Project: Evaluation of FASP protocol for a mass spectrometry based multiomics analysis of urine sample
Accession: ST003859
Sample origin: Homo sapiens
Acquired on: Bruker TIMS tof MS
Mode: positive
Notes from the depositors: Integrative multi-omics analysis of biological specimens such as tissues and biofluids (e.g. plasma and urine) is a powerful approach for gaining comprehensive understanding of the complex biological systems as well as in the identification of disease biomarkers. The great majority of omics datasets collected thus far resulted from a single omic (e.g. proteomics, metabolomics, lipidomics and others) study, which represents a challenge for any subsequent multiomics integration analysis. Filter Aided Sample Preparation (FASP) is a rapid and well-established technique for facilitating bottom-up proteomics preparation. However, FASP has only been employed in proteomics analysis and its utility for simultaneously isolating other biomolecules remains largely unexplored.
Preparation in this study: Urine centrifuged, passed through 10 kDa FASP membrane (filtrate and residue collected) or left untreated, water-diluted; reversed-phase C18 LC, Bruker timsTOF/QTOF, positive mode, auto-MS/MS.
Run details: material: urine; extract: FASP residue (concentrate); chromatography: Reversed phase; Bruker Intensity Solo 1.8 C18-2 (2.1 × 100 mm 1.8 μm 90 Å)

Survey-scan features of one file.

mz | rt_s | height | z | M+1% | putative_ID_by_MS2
254.1378 | 511 | 1.4e4 | 1 | 16 |
147.0759 | 511 | 1.3e4 | - | - |
219.1006 | 512 | 3.6e4 | 1 | 14 | C13H15O3+
237.1110 | 512 | 2.1e4 | - | - |
452.1896 | 513 | 3.6e4 | 1 | 26 | C22H30NO9+
358.2572 | 513 | 1.9e4 | 1 | 24 | CAR 12:1;O, C19H35NO5 [M+H]+
407.1623 | 513 | 1.3e4 | 1 | 27 |
115.0536 | 514 | 1.7e4 | - | - |
293.1456 | 514 | 2.2e4 | 1 | 15 |
565.2806 | 515 | 1.2e4 | - | - |
551.1737 | 515 | 1.2e4 | - | - |
310.1997 | 516 | 4.1e5 | 1 | 23 | CAR 10:3, C17H27NO4 [M+H]+
312.2153 | 517 | 4.3e4 | - | - | CAR 10:2, C17H29NO4 [M+H]+
288.2156 | 518 | 1.7e4 | 1 | 24 |
300.2156 | 518 | 9.8e4 | 1 | 20 | CAR 9:1, C16H29NO4 [M+H]+
206.0804 | 520 | 2.4e4 | 1 | 15 | C11H12NO3+
131.0485 | 520 | 1.8e4 | - | - | C9H7O+
276.1585 | 522 | 1.2e4 | 1 | 21 | C16H22NO3+
239.1382 | 522 | 3.4e4 | 1 | 14 | C12H19N2O3+
281.1487 | 523 | 3.7e4 | 1 | 16 |
450.1742 | 523 | 2.3e4 | 1 | 22 |
313.1634 | 523 | 1.3e4 | 1 | 19 |
331.2255 | 523 | 2.5e4 | 1 | 25 |
507.2570 | 523 | 2.4e4 | 1 | 33 | C27H39O9+
313.2164 | 523 | 2.1e4 | 1 | 22 |
489.2466 | 523 | 1.3e4 | 1 | 36 | C27H37O8+
326.1950 | 524 | 6.1e4 | 1 | 23 | CAR 10:3;O, C17H27NO5 [M+H]+
235.1684 | 524 | 1.4e4 | 1 | 23 | C15H23O2+
411.1997 | 524 | 1.2e4 | - | - |
469.2026 | 525 | 1.2e4 | 1 | 28 |
336.2157 | 526 | 1.6e4 | 1 | 21 |
497.1400 | 527 | 2.1e4 | 1 | 25 |
299.1266 | 527 | 9.2e4 | 1 | 22 | C18H19O4+
281.1161 | 527 | 6.1e4 | 1 | 19 | C18H17O3+
263.1057 | 527 | 1.2e4 | 1 | 25 |
344.2418 | 528 | 1.8e4 | 1 | 20 |
321.2046 | 529 | 5.7e4 | - | - |
497.2363 | 529 | 4.1e4 | 1 | 33 |
285.1836 | 529 | 1.8e4 | 1 | 20 |
257.1890 | 529 | 1.6e4 | 1 | 18 |
303.1942 | 529 | 4.4e4 | - | - |
519.2182 | 529 | 1.5e4 | 1 | 34 | C25H36NaO10+
243.1581 | 530 | 1.9e4 | 1 | 17 |
302.7221 | 530 | 1.3e4 | - | - |
302.2312 | 531 | 7.3e5 | 1 | 21 |
454.2055 | 532 | 4.1e4 | 1 | 25 | C22H32NO9+
479.2258 | 532 | 3.1e4 | 1 | 28 |
329.2098 | 532 | 1.8e4 | - | - |
322.2081 | 533 | 1.3e4 | - | - |
330.2259 | 533 | 2.0e4 | - | - |
278.1740 | 533 | 1.3e4 | 1 | 22 |
231.1404 | 534 | 3.8e4 | 1 | 16 | C12H23O2S+
248.1671 | 534 | 2.6e4 | 1 | 13 | C12H26NO2S+
331.2256 | 534 | 2.0e4 | - | - |
544.2813 | 534 | 1.2e4 | - | - |
347.2203 | 535 | 5.0e4 | 1 | 24 | C21H31O4+
365.2307 | 535 | 3.1e4 | 1 | 26 | C21H33O5+
314.2312 | 536 | 1.4e5 | 1 | 22 | CAR 10:1, C17H31NO4 [M+H]+
329.1735 | 538 | 1.5e4 | 1 | 24 |
349.2355 | 538 | 1.2e4 | - | - |
543.2778 | 539 | 3.4e4 | - | - | C27H43O11+
346.2575 | 539 | 1.8e4 | 1 | 21 | CAR 11:0;O, C18H35NO5 [M+H]+
312.2156 | 540 | 9.3e4 | 1 | 24 | CAR 10:2, C17H29NO4 [M+H]+
425.1403 | 541 | 1.4e4 | 1 | 20 |
307.2002 | 541 | 1.2e4 | 1 | 15 |
267.1215 | 541 | 1.3e4 | 1 | 16 | C14H19O5+
464.1896 | 542 | 2.6e5 | 1 | 28 | C23H30NO9+
246.2419 | 545 | 2.6e4 | 1 | 16 | C14H32NO2+
344.2417 | 545 | 1.2e4 | 1 | 20 | CAR 11:1;O, C18H33NO5 [M+H]+
255.2098 | 546 | 1.9e4 | 1 | 21 |
338.2312 | 547 | 4.8e4 | 1 | 23 | CAR 12:3, C19H31NO4 [M+H]+
457.2027 | 548 | 3.9e4 | 1 | 22 |
356.2418 | 548 | 3.7e4 | 1 | 24 |
223.1684 | 548 | 3.3e4 | 1 | 17 | C14H23O2+
259.1894 | 548 | 3.2e4 | 1 | 16 |
241.1789 | 548 | 1.8e4 | 1 | 16 | C14H25O3+
513.2973 | 548 | 1.6e4 | 1 | 31 |
435.2210 | 548 | 1.5e4 | 1 | 22 |
504.2785 | 548 | 1.3e4 | 1 | 27 |
399.1998 | 548 | 4.0e4 | 1 | 22 |
402.2835 | 548 | 3.5e4 | 1 | 22 |
417.2105 | 548 | 1.9e4 | 1 | 21 |
314.2312 | 549 | 3.4e5 | 1 | 23 | CAR 10:1, C17H31NO4 [M+H]+
525.2676 | 551 | 6.1e4 | 1 | 33 |
349.2359 | 551 | 2.9e4 | 1 | 23 | C21H33O4+
331.2253 | 551 | 2.2e4 | 1 | 25 | C21H31O3+
565.2596 | 551 | 1.9e4 | 1 | 36 |
301.2150 | 551 | 1.3e4 | - | - | C20H29O2+
560.3045 | 551 | 1.2e4 | 1 | 33 |
313.2155 | 551 | 1.2e4 | - | - |
507.2570 | 552 | 1.8e4 | 1 | 32 |
342.1720 | 553 | 1.9e4 | 1 | 20 |
365.2306 | 554 | 8.0e4 | 1 | 26 | C21H33O5+
541.2620 | 554 | 5.3e4 | 1 | 32 | C27H41O11+
347.2202 | 554 | 4.8e4 | 1 | 24 | C21H31O4+
329.2097 | 554 | 3.1e4 | 1 | 20 | C21H29O3+
563.2440 | 554 | 1.8e4 | - | - | C27H40NaO11+
358.2571 | 560 | 1.9e5 | 1 | 26 |
325.1057 | 560 | 1.5e4 | 1 | 23 | C19H17O5+
465.2464 | 563 | 4.0e4 | 1 | 26 |
